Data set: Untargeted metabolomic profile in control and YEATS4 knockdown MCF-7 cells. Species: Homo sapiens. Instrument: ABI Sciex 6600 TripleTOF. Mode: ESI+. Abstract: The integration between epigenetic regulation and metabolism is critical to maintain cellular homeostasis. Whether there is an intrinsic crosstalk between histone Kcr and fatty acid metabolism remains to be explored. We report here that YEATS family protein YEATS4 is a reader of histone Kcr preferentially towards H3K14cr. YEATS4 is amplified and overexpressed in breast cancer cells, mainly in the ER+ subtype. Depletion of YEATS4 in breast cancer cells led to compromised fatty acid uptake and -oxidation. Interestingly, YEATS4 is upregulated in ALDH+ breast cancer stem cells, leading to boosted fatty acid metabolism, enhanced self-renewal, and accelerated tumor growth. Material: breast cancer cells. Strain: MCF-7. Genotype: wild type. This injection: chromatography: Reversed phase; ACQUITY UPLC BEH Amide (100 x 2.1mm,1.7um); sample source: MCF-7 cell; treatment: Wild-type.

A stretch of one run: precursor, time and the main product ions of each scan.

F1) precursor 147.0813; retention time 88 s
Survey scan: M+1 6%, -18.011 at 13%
130.0497 28
113.0237 56
102.0574 136
88.0422 999
87.0572 28
85.0301 30
84.0481 32
70.0313 363
64.9283 71
60.0456 308
59.0144 33
45.0466 30
44.0514 77
43.0193 193

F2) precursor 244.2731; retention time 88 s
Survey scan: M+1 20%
226.1314 25
214.2293 25
199.0796 25
167.9861 25
144.0714 25
143.0611 25
131.8428 25
130.0689 280
121.0702 25
117.0603 25
113.9759 25
112.0531 25
88.0408 77
85.1027 224
74.0266 25
71.0866 796
70.0301 25
69.0714 25
62.0617 503
60.0456 38
57.0701 999
56.9025 25
45.0334 25
44.0523 385
43.0562 473
41.0387 301

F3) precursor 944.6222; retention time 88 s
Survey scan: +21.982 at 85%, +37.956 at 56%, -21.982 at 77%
884.2656 105
868.5888 105
780.6029 999
758.6144 161
701.4399 105
656.0956 105
563.8187 105
534.2535 105
511.9317 105
494.5954 105
492.7968 105
476.6583 105
461.7000 105
400.7383 105
399.7121 105
364.0763 105
363.9476 55
363.7010 55
362.4317 55
336.7118 105
295.9479 105
184.0810 105
172.9272 105
172.1335 105
130.0705 105
127.1159 105
92.8710 105
57.0701 161

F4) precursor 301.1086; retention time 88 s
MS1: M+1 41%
283.2870 22
255.2090 22
239.0632 22
150.0617 22
148.0440 22
138.0742 28
137.0687 999
136.0652 920
109.1049 22
98.0331 28
97.0311 36
77.0273 28
64.0120 22
63.0074 71
62.0174 22
61.0133 22

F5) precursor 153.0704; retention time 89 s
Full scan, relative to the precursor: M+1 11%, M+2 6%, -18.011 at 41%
135.0572 104
108.0505 21
107.0637 999
92.0506 65
80.0511 432
65.0404 101
53.0394 23
44.0131 51

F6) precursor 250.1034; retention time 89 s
136.0652 999
119.0391 27
107.0637 50
101.0617 45
80.0524 27
59.0522 27
43.0193 36

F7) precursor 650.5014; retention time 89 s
542.0253 171
465.3487 171
342.2919 171
339.2980 85
333.7731 85
306.2333 85
305.8498 85
295.9550 85
293.9372 85
207.9648 85
201.1750 85
196.8274 85
196.2186 85
192.8687 85
187.1886 85
185.9869 85
184.0771 999
182.0008 85
176.0944 85
165.1006 85
161.1089 85
160.0831 171
157.8169 85
148.1482 85
147.1936 85
146.1502 85
142.0776 85
136.0635 426

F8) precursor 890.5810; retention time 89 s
863.5178 150
831.5897 150
809.0814 150
792.9883 150
726.5158 443
704.5696 150
650.5598 224
602.3988 150
577.5731 150
468.9725 150
462.3371 150
426.7077 150
355.4185 75
348.9307 75
346.7447 75
345.0457 75
344.2343 75
343.3093 75
341.0009 75
340.0103 75
338.2452 75
334.1506 75
332.7392 75
330.7502 75
330.2342 75
329.0171 75
255.2470 150
184.0809 999

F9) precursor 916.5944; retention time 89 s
890.6707 437
752.5529 999
730.5405 328
628.5958 219
474.4667 219
460.1338 219
447.8241 219
423.1733 219
368.3577 219
361.6961 109
359.9102 109
358.3309 109
357.1932 109
356.4154 109
353.8676 109
350.3102 109
348.2852 109
347.2971 219
344.8918 109
344.2995 109
305.7957 219
284.1320 219
277.1936 219
264.1198 219
257.7205 219
213.7830 219
187.0002 219
184.0771 328

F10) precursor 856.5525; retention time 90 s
853.9688 76
838.6293 132
826.6259 76
797.5434 521
758.5999 180
673.5583 125
466.0592 49
395.7047 49
299.1117 49
298.1063 76
297.2116 49
294.7478 49
267.9897 76
262.3031 76
262.0596 97
254.8389 49
198.2459 49
193.0681 49
191.0892 49
188.0455 49
185.0798 49
184.0755 999
182.2136 49
157.1311 49
151.0932 49
146.9876 49
145.9891 49
94.9890 76

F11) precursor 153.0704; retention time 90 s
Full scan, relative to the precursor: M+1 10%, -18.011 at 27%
135.0591 110
108.0463 30
107.0639 999
92.0521 63
90.0354 26
80.0512 366
65.0406 102
53.0395 31
44.0141 76

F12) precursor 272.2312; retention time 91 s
135.1212 166
121.1075 254
117.0771 166
111.0824 254
109.1021 166
107.0639 571
97.0672 166
95.0863 254
93.0716 333
91.0571 254
88.0805 166
87.0403 166
85.1015 420
83.0898 166
81.0742 254
80.0512 333
79.0572 166
75.0288 999
71.0891 333
70.0655 166
69.0714 476
67.0541 166
62.0606 595
58.0211 166
57.0712 769
55.0552 254
44.0514 166
43.0553 166

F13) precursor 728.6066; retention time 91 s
669.4758 25
587.5364 30
184.0793 999

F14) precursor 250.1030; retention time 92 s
136.0668 999
101.0617 71

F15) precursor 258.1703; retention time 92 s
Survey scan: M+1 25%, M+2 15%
157.0797 23
144.0831 491
119.0881 23
91.0555 23
86.0986 23
70.0677 999

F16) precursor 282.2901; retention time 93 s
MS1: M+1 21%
264.2796 318
252.2716 250
223.9955 318
196.9713 318
178.0804 250
152.0323 318
151.0307 409
149.1008 409
136.0635 999
134.0937 250
124.0839 840
123.0794 590
119.0897 159
114.0674 159
112.9235 159
110.9282 159
107.0477 159
103.0850 159
101.0673 250
99.0794 250
95.0916 250
87.0467 250
81.0728 250
73.0311 250
69.0713 522
67.0563 318
59.0500 318
45.0333 250

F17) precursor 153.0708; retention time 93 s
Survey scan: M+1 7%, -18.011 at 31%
135.0590 112
108.0462 31
107.0639 999
92.0521 58
90.0367 22
80.0512 415
65.0394 110
53.0395 30
44.0141 39

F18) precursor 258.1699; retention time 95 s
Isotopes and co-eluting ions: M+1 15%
161.1089 32
144.0848 491
115.0888 24
104.1092 24
70.0665 999

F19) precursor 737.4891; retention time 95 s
596.4976 999
595.4923 50
312.2733 32
311.2733 48
184.0790 52

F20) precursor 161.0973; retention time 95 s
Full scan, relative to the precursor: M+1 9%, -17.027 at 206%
84.0467 999
56.0501 96
41.0396 66

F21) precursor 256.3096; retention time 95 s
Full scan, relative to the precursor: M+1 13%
256.3078 999
133.9586 33
132.0768 33
122.9344 33
118.0369 33
114.0569 33
113.0624 33
112.0560 33
109.1033 33
106.8573 33
100.8725 33
100.0442 33
89.0604 100
88.9477 33
84.9640 33
84.0454 387
82.9897 33
71.0889 33
69.0363 33
63.9738 33
60.0815 354
58.0649 134
57.0722 67
56.9152 33
56.0512 134
54.9925 33
50.0123 33
49.0263 33

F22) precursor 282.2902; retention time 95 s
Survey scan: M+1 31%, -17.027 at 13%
256.3123 999
192.0536 333
184.8291 333
163.9486 333
163.0537 333
156.0826 333
152.8878 333
152.0393 333
151.0341 999
150.0237 333
149.0991 333
136.8416 333
136.0635 666
135.9537 333
134.1051 333
127.0192 333
124.0840 999
123.0841 666
122.0758 666
121.1057 333
107.9146 333
94.8574 666
91.0596 666
81.0450 666
73.0287 666
70.0665 666
69.0725 999
60.8969 666

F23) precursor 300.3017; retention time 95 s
282.2895 45
252.2806 56
138.0708 32
137.0703 77
136.0651 999
97.0296 27
77.0247 34
63.0085 47

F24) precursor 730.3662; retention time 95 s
184.0790 999

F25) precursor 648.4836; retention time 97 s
337.8580 27
270.2721 27
184.0773 999
86.1027 27

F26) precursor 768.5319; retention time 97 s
709.4504 54
627.5573 751
626.5472 58
625.5486 26
341.3152 21
184.0811 999
86.0974 22

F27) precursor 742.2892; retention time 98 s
683.4379 46
601.5441 999
600.5381 64
599.5328 29
184.0792 573

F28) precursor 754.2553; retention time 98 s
695.4937 30
184.0792 999

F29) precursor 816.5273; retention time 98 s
754.5751 999
695.5048 22
675.5726 22
185.0835 28
184.0811 464

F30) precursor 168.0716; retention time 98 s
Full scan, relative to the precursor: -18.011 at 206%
150.0598 811
148.0421 28
122.0633 502
106.0699 153
95.0532 30
94.0679 999
93.0579 24
81.0348 30
79.0558 37
77.0420 54
67.0551 489
65.0393 62
53.0384 86
41.0387 22

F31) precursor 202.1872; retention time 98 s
202.1868 99
150.0598 133
143.0676 66
126.8418 33
126.0785 66
123.1136 66
122.8643 33
122.0649 99
112.0113 33
110.0699 33
109.0651 66
107.0913 33
106.0655 33
102.0956 999
97.1057 33
95.0094 66
94.0651 166
93.0497 66
86.0973 66
85.0676 230
84.0854 99
81.0703 99
72.0484 66
68.0148 66
67.0562 66
62.0594 324
57.0732 133
44.0504 133

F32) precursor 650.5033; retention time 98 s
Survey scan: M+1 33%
650.4984 239
184.0789 999

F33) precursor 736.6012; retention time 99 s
595.4955 999
311.2658 61
186.0807 38
185.0832 46
184.0770 129

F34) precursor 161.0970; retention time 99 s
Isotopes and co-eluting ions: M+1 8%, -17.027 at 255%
84.0467 999
56.0512 99
41.0387 46

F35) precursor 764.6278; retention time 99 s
623.5317 999
339.3004 43
184.0751 56
84.0467 37

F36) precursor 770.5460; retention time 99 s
764.5669 25
711.4609 64
629.5506 43
623.5247 212
184.0789 999

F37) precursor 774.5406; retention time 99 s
770.5825 67
756.5750 23
186.0826 29
185.0832 80
184.0770 999

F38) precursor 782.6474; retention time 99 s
185.0813 29
184.0808 999

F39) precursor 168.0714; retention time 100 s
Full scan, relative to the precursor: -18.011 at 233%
168.0680 21
150.0599 995
148.0439 34
122.0634 577
106.0685 200
94.0679 999
93.0592 37
79.0558 49
77.0396 66
67.0551 431
65.0393 73
53.0394 76
42.0350 25
41.0396 34

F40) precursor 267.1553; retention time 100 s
267.1570 117
249.1474 65
239.1564 174
237.1438 218
221.1441 52
209.1480 224
204.1198 39
192.1179 39
191.1355 39
167.0965 289
139.0982 222
124.0949 142
123.0809 305
122.0742 999
118.0918 39
110.0729 39
101.0589 94
98.9871 216
94.0679 39
93.0077 26
91.0542 26
88.0816 26
86.0608 26
82.9372 26
81.0463 531
69.9665 26
59.0619 52
54.0358 26

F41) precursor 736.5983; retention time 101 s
736.6003 245
595.4994 999
311.2685 73
187.0887 24
186.0847 67
185.0795 62
184.0771 163

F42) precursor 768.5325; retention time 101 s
736.6003 32
709.4462 251
627.5533 999
626.5574 60
625.5446 44
595.4994 177
585.5001 26
361.2820 23
185.0853 23
184.0771 920
162.9551 27
146.9856 23
86.1000 41

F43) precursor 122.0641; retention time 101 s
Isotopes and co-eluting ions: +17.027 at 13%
109.9093 250
107.0754 749
106.0685 999
105.0722 250
95.0642 999
93.9712 250
93.0606 250
92.0520 250
89.9432 250
81.0729 250
80.0536 500
79.0559 999
78.0196 250
77.0445 250
68.0496 250
67.0344 250
62.0428 500
61.0418 250
58.0317 250
57.0351 500
56.0523 250
54.0369 500
53.0404 250
45.0220 250
44.0168 250
43.0018 250
42.0377 500
41.0405 250

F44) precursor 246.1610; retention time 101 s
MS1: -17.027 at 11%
200.1597 400
170.1075 400
142.1631 999
140.1461 200
136.0701 400
116.0558 200
115.0647 200
114.1305 200
112.8444 200
111.0438 200
109.1063 200
105.0002 400
104.0748 200
97.1003 400
95.0862 200
93.0566 200
91.0945 200
87.0284 599
83.0884 400
81.0716 799
76.0228 799
69.0725 599
67.0574 799
58.9971 799
55.0572 400
44.9080 200
44.0504 400
41.0333 200

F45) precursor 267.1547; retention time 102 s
267.1525 199
249.1475 80
239.1608 249
237.1395 287
221.1483 80
219.1382 80
209.1440 731
192.1238 80
167.0984 254
139.1049 234
138.9806 40
138.0907 40
137.0522 40
136.0668 40
133.0882 40
129.1553 40
128.0763 80
124.0887 199
123.0826 199
122.0758 999
120.0841 40
118.9609 40
118.0904 80
112.0412 80
110.0788 80
101.0660 120
98.9872 120
81.0450 657

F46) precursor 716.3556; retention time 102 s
575.5248 999
184.0771 459

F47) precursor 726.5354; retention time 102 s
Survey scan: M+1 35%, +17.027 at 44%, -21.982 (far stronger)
726.5386 999
724.3281 9
716.5687 53
667.4655 181
665.3975 9
585.5103 80
575.5282 187
543.4594 83
521.4767 17
491.2752 9
437.5343 9
433.2237 9
352.8954 9
339.3032 13
245.0188 9
219.2193 9
184.0790 266
177.1721 9
146.9908 24
123.1184 9
86.0987 30
70.1042 9

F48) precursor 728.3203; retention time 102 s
726.5349 57
669.4784 20
587.5320 28
184.0809 999

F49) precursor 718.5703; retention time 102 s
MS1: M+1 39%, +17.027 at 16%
718.5723 730
184.0811 999

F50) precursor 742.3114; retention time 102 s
718.5685 999
683.4272 56
601.5409 833
600.5349 38
577.5400 27
184.0792 948
86.0975 24

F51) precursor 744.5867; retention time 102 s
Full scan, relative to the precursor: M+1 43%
744.5867 999
603.5590 46
184.0811 899
